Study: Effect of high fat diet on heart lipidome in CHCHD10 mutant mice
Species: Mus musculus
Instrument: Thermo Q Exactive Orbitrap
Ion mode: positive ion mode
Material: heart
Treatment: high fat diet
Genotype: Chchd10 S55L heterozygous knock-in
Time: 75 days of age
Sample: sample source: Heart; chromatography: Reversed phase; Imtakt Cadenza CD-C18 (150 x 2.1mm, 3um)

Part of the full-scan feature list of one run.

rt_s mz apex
1437 881.759 1.1e7
1437 600.506 7.1e6
1440 974.815 1.9e7
1442 949.803 8.5e7
1442 903.740 2.7e7
1442 1000.831 5.7e6
1443 808.738 1.8e7
1443 782.723 5.0e6
1444 950.815 2.0e8
1444 860.769 1.2e8
1444 886.784 1.1e8
1444 834.753 4.9e7
1444 955.770 5.8e6
1445 924.799 4.8e8
1445 976.830 2.8e7
1445 912.800 2.3e7
1445 929.754 1.1e7
1445 1008.893 1.0e7
1445 994.877 7.8e6
1449 829.797 1.6e8
1449 984.894 5.1e7
1449 971.881 2.4e7
1449 828.790 9.6e6
1450 822.753 2.6e8
1450 549.487 1.2e7
1450 892.829 5.1e6
1451 576.506 1.6e7
1451 875.717 1.1e7
1451 901.729 9.2e6
1451 906.847 8.3e6
1452 874.785 3.3e9
1452 900.800 2.8e9
1452 601.518 4.5e7
1452 901.896 1.2e7
1452 901.878 7.0e6
1452 879.801 6.1e6
1452 875.674 6.0e6
1454 848.769 1.2e9
1454 944.863 4.2e7
1454 796.737 3.4e7
1454 883.773 1.2e7
1454 857.758 1.0e7
1454 875.859 7.6e6
1456 575.503 3.7e7
1456 874.714 1.4e7
1456 551.503 8.5e6
1457 958.878 6.2e7
1457 970.878 3.7e7
1457 918.847 2.2e7
1457 933.865 2.1e7
1457 853.725 7.8e6
1457 798.745 5.4e6
1460 879.740 2.3e7
1460 905.755 1.9e7
1460 820.738 5.5e6
1462 926.815 2.5e8
1462 888.800 2.3e8
1462 952.830 1.6e8
1462 862.785 1.6e8
1462 914.815 6.5e7
1462 836.769 5.7e7
1462 1010.909 5.6e6
1462 908.805 5.4e6
1463 978.846 2.3e7
1463 810.753 1.0e7
1463 931.771 7.2e6
1463 940.831 5.8e6
1467 986.909 5.1e7
1467 972.893 4.0e7
1469 902.815 3.0e9
1469 928.830 2.8e8
1469 603.534 7.2e7
1469 903.912 1.2e7
1469 908.808 5.4e6
1471 876.800 3.1e9
1471 577.518 7.0e7
1471 854.797 9.1e6
1471 903.745 8.8e6
1472 859.771 8.7e6
1472 851.873 5.2e6
1473 850.784 1.2e9
1473 551.503 1.7e7
1474 876.871 1.1e7
1474 885.789 9.9e6
1474 903.893 7.1e6
1475 824.769 9.9e7
1475 987.913 3.6e7
1475 934.877 2.8e7
1475 920.862 1.9e7
1475 602.521 6.5e6
1477 960.893 5.8e7
1477 946.878 4.7e7
1477 908.771 1.6e7
1477 902.742 1.1e7
1477 575.503 1.1e7
1477 850.700 6.6e6
1478 714.617 5.1e6
1479 855.739 5.5e6
1480 907.770 2.1e7
1480 881.756 1.9e7
1481 954.846 7.4e7
1481 910.821 1.4e7
1481 899.788 1.2e7
1481 942.846 1.0e7
1481 944.859 8.1e6
1483 890.816 2.2e8
1483 864.800 1.2e8
1483 916.831 9.0e7
1483 980.861 2.0e7
1483 884.805 8.8e6
1483 846.754 6.5e6
1483 858.789 5.8e6
1483 896.772 5.2e6
1484 838.784 1.3e7
1487 956.861 5.0e7
1487 369.351 2.4e7
1487 690.617 1.9e7
1487 860.806 1.7e7
1487 935.800 1.0e7
1487 886.823 9.3e6
1487 1000.925 9.2e6
1489 930.846 4.9e8
1489 1014.939 1.1e7
1490 988.924 6.0e7
1490 974.909 5.0e7
1490 909.785 3.2e7
1490 925.759 5.8e6
1491 904.831 2.8e9
1491 605.550 4.8e7
1493 904.737 1.6e7
1493 904.905 1.1e7
1493 904.757 9.4e6
1493 904.710 5.7e6
1495 878.816 1.8e9
1495 948.893 3.4e7
1495 579.534 1.8e7
1495 936.837 7.6e6
1496 852.800 1.4e8
1496 962.908 4.2e7
1497 883.771 1.9e7
1497 936.889 5.2e6
1501 982.875 8.9e6
1502 938.852 7.8e6
1502 666.617 5.6e6
1503 918.846 5.9e7
1503 944.862 1.8e7
1503 912.835 1.2e7
1504 892.831 6.6e7
1505 866.815 6.8e6
1507 907.774 5.3e6
1508 862.821 3.1e7
1508 589.555 5.2e6
1509 836.805 2.2e7
1509 984.893 2.1e7
1509 888.837 1.6e7
1509 563.539 9.5e6
1510 958.878 6.8e7
1511 932.862 3.4e8
1511 937.817 1.1e7
1511 1016.956 8.4e6
1511 1002.941 5.8e6
1513 906.847 8.6e8
1513 990.940 2.1e7
1513 605.550 1.8e7
1513 976.925 1.5e7
1514 607.566 6.0e6
1515 880.831 7.5e7
1515 911.802 2.5e7
1517 914.851 5.2e6
1519 966.883 5.1e6
1520 946.878 1.4e7
1520 972.893 7.1e6
1520 940.867 6.6e6
1522 369.351 1.6e7
1522 920.862 1.5e7
1526 986.909 1.9e7
1526 890.853 1.4e7
1526 916.868 7.6e6
1527 864.837 1.8e7
1527 591.571 5.0e6
1529 960.894 3.6e7
1529 987.913 1.4e7
1531 934.878 5.4e7
1533 909.865 6.9e6
1538 1195.123 9.5e6
1544 918.884 7.4e6
1546 988.925 1.0e7
1546 892.869 8.7e6
1549 962.910 8.4e6
1643 876.800 2.2e7
1643 902.814 2.2e7
1643 874.785 1.7e7
1643 900.800 1.5e7
1643 904.828 1.3e7
1643 850.784 8.5e6
1643 848.770 7.1e6
1643 786.600 5.3e6
1643 898.784 5.1e6
1652 786.599 2.2e7
1652 810.599 1.6e7
1652 788.614 1.4e7
1652 758.568 9.1e6
1652 760.584 8.9e6
1652 834.599 8.1e6
1653 876.799 1.0e7
1653 902.815 9.9e6
1653 874.784 9.0e6
1653 900.800 7.4e6
1653 806.568 5.7e6
1653 782.568 5.5e6
